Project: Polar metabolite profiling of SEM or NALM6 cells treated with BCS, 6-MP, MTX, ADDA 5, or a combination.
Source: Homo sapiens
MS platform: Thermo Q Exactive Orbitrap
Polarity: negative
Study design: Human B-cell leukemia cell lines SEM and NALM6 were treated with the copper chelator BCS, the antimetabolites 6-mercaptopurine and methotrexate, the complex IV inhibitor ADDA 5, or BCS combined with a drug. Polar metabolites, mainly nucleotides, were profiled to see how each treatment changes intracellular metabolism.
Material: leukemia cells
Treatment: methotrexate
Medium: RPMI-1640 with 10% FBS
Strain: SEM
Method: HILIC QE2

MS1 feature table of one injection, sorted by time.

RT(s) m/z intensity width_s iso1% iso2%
460 308.981 7.7e5 14 - -
460 273.977 4.1e5 6 - -
460 303.975 3.8e5 9 - -
460 261.981 1.8e5 13 - -
462 475.089 1.8e5 12 - -
463 229.987 1.8e6 3 - -
463 383.047 1.3e6 6 - -
463 259.046 1.0e6 21 - -
463 167.006 7.5e5 19 - -
463 154.016 5.8e5 27 - -
463 123.016 5.4e5 25 - -
463 790.942 5.1e5 9 - -
463 130.024 5.0e5 6 - -
463 213.982 4.9e5 27 - -
463 396.971 4.7e5 10 - -
463 137.037 4.4e5 27 - -
463 228.013 4.1e5 3 - -
463 152.037 3.9e5 31 - -
463 303.975 3.5e5 3 - -
463 273.977 3.4e5 4 - -
463 122.026 3.2e5 19 - -
463 151.053 2.3e5 16 - -
463 231.990 2.2e5 4 - -
463 232.974 2.1e5 13 - -
463 187.074 2.0e5 13 - -
463 404.045 1.8e5 9 - -
463 148.995 1.8e5 21 - -
463 322.059 1.7e5 14 - -
465 141.021 1.4e6 25 - -
465 153.021 1.1e6 34 - -
465 119.036 7.9e5 13 - -
465 135.946 7.1e5 35 - -
465 233.048 6.7e5 14 - -
465 113.026 6.4e5 27 - -
465 175.026 6.3e5 27 - -
465 106.042 5.8e5 4 - -
465 168.014 5.5e5 27 - -
465 183.031 4.9e5 22 - -
465 127.005 4.5e5 24 - -
465 157.125 3.8e5 25 - -
465 125.026 3.4e5 27 - -
465 137.942 2.6e5 30 - -
465 143.109 2.6e5 31 - -
465 185.988 2.6e5 19 - -
465 170.011 2.3e5 19 - -
465 142.016 2.2e5 27 - -
465 143.036 2.0e5 18 - -
465 126.021 1.9e5 19 - -
465 123.010 1.9e5 25 - -
465 193.009 1.8e5 10 - -
466 283.264 5.4e5 12 - -
466 479.085 4.5e5 12 17 -
466 322.047 2.2e5 14 - -
466 375.058 1.8e5 10 - -
466 279.053 1.7e5 14 - -
466 257.031 2.7e6 9 - -
466 243.051 1.4e6 9 9 -
466 233.031 1.3e6 6 - -
466 201.041 1.3e6 25 - -
466 323.043 1.0e6 14 8 -
466 419.065 5.9e5 10 14 -
466 304.048 5.5e5 10 - -
466 505.065 4.8e5 7 - -
466 575.107 4.3e5 7 - -
466 401.058 3.8e5 6 - -
466 286.057 3.1e5 6 - -
466 549.987 3.1e5 10 26 -
466 366.971 2.9e5 14 - -
466 474.087 2.7e5 9 - -
466 151.997 2.6e5 7 - -
466 486.111 2.3e5 7 - -
466 225.041 2.3e5 7 - -
466 364.053 2.0e5 7 - -
466 425.058 2.0e5 6 - -
466 165.021 1.9e5 19 - -
468 136.042 4.5e5 19 - -
469 291.008 4.3e5 10 - -
469 523.075 2.2e5 9 - -
469 504.082 2.2e5 6 - -
469 403.061 9.9e5 10 19 -
469 294.083 4.1e5 3 - -
469 217.036 3.3e5 24 - -
469 405.048 3.2e5 10 - -
469 398.058 3.1e5 7 - -
469 424.054 3.0e5 6 - -
469 258.034 2.9e5 10 - -
469 229.036 2.9e5 3 - -
469 381.079 2.6e5 6 - -
469 357.094 2.3e5 6 - -
469 485.126 2.1e5 3 - -
469 272.089 1.9e5 3 - -
469 115.078 1.8e5 19 - -
469 166.016 1.7e5 12 - -
471 206.031 2.7e6 12 5 -
471 87.009 2.4e6 10 - -
471 101.025 2.2e6 12 - -
471 94.981 1.9e6 10 - -
471 111.010 1.7e6 13 - -
471 162.042 1.5e6 13 - -
471 99.009 1.5e6 12 - -
471 209.031 1.4e6 13 - -
471 75.009 1.3e6 12 - -
471 80.965 1.3e6 10 - -
471 85.030 1.1e6 12 - -
471 118.016 1.0e6 12 - -
471 115.005 8.7e5 12 - -
471 145.016 7.2e5 19 - -
471 71.014 5.7e5 10 - -
471 117.021 5.2e5 10 - -
471 172.026 5.0e5 13 - -
471 83.014 4.9e5 10 - -
471 177.042 4.6e5 10 - -
471 189.053 4.4e5 18 - -
471 103.004 4.3e5 10 - -
471 133.016 3.8e5 6 - -
471 102.020 3.4e5 10 - -
471 110.026 3.4e5 18 - -
471 100.040 3.3e5 10 - -
471 218.031 2.8e5 19 - -
471 128.000 2.6e5 10 - -
471 88.988 2.6e5 10 - -
471 106.997 2.3e5 7 - -
471 112.990 2.2e5 10 - -
471 91.022 2.1e5 10 - -
471 76.970 2.0e5 10 - -
471 114.021 1.9e5 10 - -
471 81.046 1.8e5 10 - -
472 169.993 2.7e6 10 - -
472 260.993 1.9e6 6 15 11
472 88.004 1.2e6 6 - -
472 110.992 1.1e6 10 - -
472 181.993 1.1e6 27 - -
472 109.042 9.8e5 6 - -
472 122.993 8.6e5 10 - -
472 303.975 8.1e5 3 - -
472 273.976 7.6e5 3 - -
472 86.025 6.6e5 10 - -
472 274.000 6.6e5 6 - -
472 275.980 6.5e5 3 - -
472 98.025 5.5e5 6 - -
472 350.976 5.4e5 5 - -
472 261.981 4.5e5 4 - -
472 277.944 4.1e5 6 - -
472 242.982 4.0e5 3 - -
472 233.982 3.9e5 3 - -
472 394.758 3.6e5 6 - -
472 232.974 3.6e5 6 - -
472 168.985 3.5e5 10 - -
472 74.025 3.5e5 10 - -
472 125.037 3.2e5 6 - -
472 166.055 3.2e5 27 - -
472 185.970 2.9e5 10 - -
472 228.013 2.8e5 6 - -
472 121.042 2.6e5 7 - -
472 122.037 2.6e5 4 - -
472 151.982 2.5e5 9 - -
472 135.058 2.4e5 19 - -
472 132.032 2.3e5 18 - -
472 275.997 2.2e5 7 - -
472 398.957 2.1e5 6 - -
472 395.180 2.0e5 5 - -
472 156.014 1.8e5 27 - -
472 148.053 1.8e5 6 - -
472 132.058 1.8e5 6 - -
472 216.052 1.7e5 15 - -
472 96.009 1.7e5 10 - -
473 364.991 2.7e6 6 - -
473 586.993 1.7e6 5 25 8
473 335.017 1.5e6 7 - -
473 409.044 1.1e6 11 15 -
473 625.951 7.7e5 3 31 15
473 293.052 6.9e5 16 - -
473 275.013 6.8e5 6 18 -
473 426.938 6.3e5 6 26 10
473 283.264 5.5e5 6 - -
473 351.012 4.7e5 7 - -
473 505.065 4.6e5 5 - -
473 410.960 3.9e5 3 - -
473 523.075 3.9e5 5 - -
473 245.972 3.6e5 4 - -
473 366.987 2.9e5 4 - -
473 389.053 2.4e5 15 - -
473 322.004 2.1e5 4 - -
473 289.029 2.0e5 7 - -
473 380.986 1.8e5 6 - -
473 407.063 1.8e5 5 - -
473 575.107 1.8e5 6 - -
474 138.003 1.9e6 22 - -
474 390.049 8.8e5 13 - -
474 192.052 8.6e5 19 - -
474 406.043 7.7e5 6 - -
474 262.057 6.4e5 15 - -
474 303.036 4.7e5 18 - -
474 461.075 4.4e5 5 - -
474 291.008 3.5e5 16 - -
474 331.049 3.5e5 15 - -
474 424.054 3.1e5 6 - -
474 408.047 3.0e5 6 - -
474 504.081 2.8e5 7 - -
474 392.037 2.7e5 6 - -
474 416.947 2.6e5 5 - -
474 233.048 2.5e5 6 - -
474 479.085 2.3e5 5 - -
474 286.057 2.0e5 6 - -
474 431.094 2.0e5 6 - -
474 485.126 1.9e5 6 - -
474 332.063 1.7e5 6 - -
475 249.043 2.5e5 10 - -
475 224.003 2.1e5 6 - -
475 325.998 1.9e5 13 - -
478 135.031 2.3e6 12 - -
478 276.987 9.9e5 3 - -
478 159.031 3.9e5 18 - -
478 382.064 3.7e5 6 - -
478 401.057 3.6e5 3 - -
478 381.079 3.4e5 3 32 -
478 200.999 2.7e5 27 - -
478 153.032 1.9e5 19 - -
478 421.043 1.9e5 13 - -
479 357.095 3.2e5 15 12 -
479 405.048 2.7e5 15 - -
479 330.046 2.1e5 15 - -
479 422.004 2.0e5 15 - -
480 403.061 9.8e5 14 22 18
480 408.060 4.4e5 14 - -
480 427.054 2.4e5 15 - -
480 364.069 1.8e5 12 - -
481 377.073 2.7e5 15 16 26
481 431.078 1.8e5 15 - -
484 105.020 2.4e6 16 - -
484 362.042 2.2e6 9 - -
484 94.981 1.9e6 7 - -
484 171.031 1.8e6 7 - -
484 277.037 1.8e6 10 10 -
484 206.031 1.8e6 16 - -
484 362.054 1.7e6 7 12 -
484 378.049 1.7e6 7 14 -
484 111.010 1.6e6 21 - -
484 209.031 1.4e6 21 - -
484 380.053 1.3e6 6 - -
484 80.965 1.2e6 21 - -
484 162.042 1.1e6 21 - -
484 380.065 9.7e5 10 20 -
484 85.030 9.1e5 21 - -
484 201.042 8.9e5 16 9 -
484 255.233 8.8e5 18 - -
484 181.993 8.1e5 21 - -
484 477.070 7.8e5 7 23 -
484 75.009 7.5e5 7 - -
484 141.021 7.5e5 6 - -
484 305.052 7.2e5 15 - -
484 433.080 6.4e5 8 15 -
484 154.016 6.0e5 22 - -
484 119.036 5.9e5 21 - -
484 375.038 5.7e5 7 - -
484 168.014 5.4e5 21 - -
484 336.074 5.2e5 7 - -
484 167.006 5.0e5 21 - -
484 377.053 4.7e5 10 - -
484 276.041 4.6e5 9 - -
484 397.008 3.9e5 6 10 -
484 361.058 3.7e5 8 - -
484 393.049 3.5e5 7 - -
484 328.068 3.5e5 12 - -
484 159.031 3.4e5 16 - -
484 127.005 3.4e5 21 - -
484 151.998 3.3e5 9 - -
484 98.025 3.2e5 21 - -
484 189.053 3.2e5 13 - -
484 396.971 3.2e5 3 - -
484 113.026 3.1e5 21 - -
484 319.048 3.0e5 10 - -
484 125.026 2.7e5 21 - -
484 152.037 2.7e5 15 - -
484 334.058 2.6e5 10 - -
484 111.021 2.5e5 15 - -
484 350.073 2.4e5 9 27 30
484 217.036 2.4e5 21 - -
484 465.070 2.3e5 9 - -
484 122.992 2.3e5 19 - -
484 318.064 2.3e5 7 - -
484 270.008 2.2e5 6 - -
484 378.998 2.1e5 4 - -
484 219.176 2.1e5 7 - -
484 232.047 1.8e5 17 - -
484 335.077 1.8e5 5 - -
484 124.990 1.8e5 6 - -
484 278.013 1.7e5 9 - -
484 135.058 1.7e5 19 - -
485 234.062 4.1e5 16 - -
485 245.039 3.8e5 13 - -
485 379.068 3.2e5 6 - -
485 379.033 2.3e5 14 - -
485 495.080 2.2e5 7 - -
485 345.028 1.9e5 10 - -
485 476.072 1.8e5 8 - -
486 212.076 1.1e6 24 14 -
486 355.052 7.7e5 4 - -
486 118.016 7.5e5 18 - -
486 327.057 5.3e5 3 - -
486 123.058 3.9e5 13 - -
486 347.082 2.5e5 10 - -
486 808.122 2.4e5 6 - -
486 183.031 2.1e5 6 - -
486 542.045 2.0e5 9 - -
486 331.068 2.0e5 9 - -
486 140.037 1.8e5 18 - -
486 132.032 1.7e5 13 - -
487 133.016 2.0e6 7 - -
487 153.068 3.9e5 12 - -
489 346.078 1.4e6 18 - -
489 320.063 9.9e5 13 - -
489 376.050 6.2e5 13 - -
489 222.063 5.4e5 6 - -
489 327.047 5.1e5 10 15 -
489 287.052 3.5e5 14 - -
489 403.556 3.0e5 13 - -
489 255.063 2.2e5 7 - -
490 87.009 2.2e6 21 - -
490 99.009 1.2e6 19 - -
490 86.025 6.2e5 18 - -
490 172.026 4.2e5 15 - -
490 163.018 2.7e5 9 - -
490 100.040 2.5e5 19 - -
490 76.970 2.5e5 21 - -
490 204.052 1.8e5 13 - -
491 229.959 8.5e5 8 - -
491 290.057 6.0e5 10 - -
491 402.992 4.8e5 11 17 14
491 247.063 4.6e5 11 - -
491 102.020 3.8e5 21 - -
491 127.022 3.7e5 9 - -
491 189.022 3.4e5 13 - -
491 275.022 3.2e5 4 - -
491 292.067 2.7e5 20 - -
491 351.038 2.5e5 6 - -
491 231.032 2.5e5 9 - -
491 293.176 2.4e5 3 - -
491 83.762 1.7e5 10 - -
493 373.070 1.5e6 7 15 5
493 372.073 3.9e5 8 - -
493 563.949 2.4e5 9 14 -
493 128.037 7.2e5 22 - -
493 135.946 6.5e5 22 - -
493 123.016 2.9e5 21 - -
493 174.014 2.8e5 21 - -
493 185.988 2.8e5 21 - -
493 122.026 2.7e5 16 - -
493 218.031 2.7e5 21 - -
493 165.020 2.2e5 15 - -
493 168.985 2.0e5 15 - -
493 319.067 1.9e5 20 - -
493 287.041 1.9e5 8 - -
493 165.068 1.8e5 6 - -
493 387.067 1.8e5 10 - -
494 365.084 1.0e6 12 - -
494 109.042 9.1e5 12 - -
494 153.032 4.0e5 13 - -
494 121.042 3.7e5 10 - -
494 393.079 3.5e5 10 - -
494 157.125 3.0e5 21 - -
494 137.942 2.7e5 21 - -
494 112.990 2.0e5 21 - -
494 307.066 1.9e5 13 - -
494 262.018 1.8e5 12 - -
496 369.014 2.1e6 17 13 4
496 367.069 7.7e5 9 11 -
496 366.073 1.9e5 6 - -
496 133.016 2.7e6 13 - -
496 195.052 1.8e6 12 - -
496 246.062 6.6e5 11 - -
496 175.026 6.0e5 21 - -
496 446.991 5.9e5 10 18 -
496 157.063 5.3e5 12 - -
496 219.052 4.2e5 13 - -
496 166.055 2.8e5 18 - -
496 250.985 2.6e5 15 - -
496 103.031 2.3e5 9 - -
496 181.073 2.1e5 9 - -
496 185.113 1.8e5 15 - -
497 349.014 3.8e5 13 12 -
497 275.002 3.5e5 14 - -
497 375.086 2.9e5 4 - -
497 117.021 8.1e5 18 - -
497 341.975 7.6e5 19 28 -
497 345.075 5.3e5 9 - -
497 305.024 4.6e5 10 15 -
497 177.042 3.4e5 21 - -
497 121.031 3.3e5 21 - -
497 258.023 3.3e5 12 - -
497 143.109 2.9e5 19 - -
497 351.003 2.7e5 4 - -
497 199.171 2.3e5 18 - -
497 156.031 2.2e5 7 - -
497 307.066 2.1e5 13 - -
499 163.019 1.1e6 9 - -
499 135.025 9.2e5 7 - -
499 309.054 8.2e5 13 - -
499 293.069 5.5e5 10 - -
499 83.014 4.6e5 21 - -
